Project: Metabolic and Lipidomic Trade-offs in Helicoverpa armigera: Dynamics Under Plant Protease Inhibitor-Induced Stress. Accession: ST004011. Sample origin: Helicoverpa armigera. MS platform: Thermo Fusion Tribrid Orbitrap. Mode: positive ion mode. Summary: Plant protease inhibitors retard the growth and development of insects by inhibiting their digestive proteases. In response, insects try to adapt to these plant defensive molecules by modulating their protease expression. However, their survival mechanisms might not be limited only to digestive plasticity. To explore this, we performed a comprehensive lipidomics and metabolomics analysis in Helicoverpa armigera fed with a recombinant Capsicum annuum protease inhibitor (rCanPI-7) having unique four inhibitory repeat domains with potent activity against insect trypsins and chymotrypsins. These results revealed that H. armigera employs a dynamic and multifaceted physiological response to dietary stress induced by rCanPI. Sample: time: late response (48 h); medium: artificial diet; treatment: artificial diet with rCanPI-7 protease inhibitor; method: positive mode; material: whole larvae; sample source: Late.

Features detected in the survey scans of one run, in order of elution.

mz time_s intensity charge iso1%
559.263 80 7.5e4 - -
470.356 80 6.0e4 - -
283.225 80 5.1e4 - -
877.521 80 4.9e4 - -
270.241 80 4.7e4 - -
313.235 82 1.2e6 1 21
252.230 82 3.7e5 1 18
649.461 82 3.2e5 1 39
261.219 82 2.6e5 1 21
671.443 82 2.5e5 1 43
520.297 82 2.1e5 1 32
687.417 82 1.6e5 1 53
260.257 82 1.5e5 - -
647.445 82 1.4e5 1 50
878.533 82 1.4e5 1 55
669.427 82 6.5e4 1 59
269.209 82 6.3e4 - -
802.515 82 6.1e4 - -
551.318 82 5.0e4 - -
758.565 82 4.7e4 - -
257.188 82 4.3e4 - -
307.224 84 1.2e6 1 23
355.256 84 6.2e5 1 22
347.217 84 4.2e5 1 19
673.458 84 4.1e5 1 43
363.191 84 3.2e5 - -
325.235 84 2.8e5 1 30
322.272 84 2.8e5 1 22
454.290 84 2.5e5 1 25
474.258 84 2.0e5 - -
409.277 84 1.8e5 - -
651.477 84 1.7e5 1 50
338.266 84 1.5e5 1 21
330.298 84 1.4e5 - -
689.432 84 1.4e5 1 54
362.264 84 1.4e5 1 27
375.188 84 1.2e5 - -
339.287 84 1.2e5 - -
377.238 84 1.1e5 - -
332.277 84 1.1e5 - -
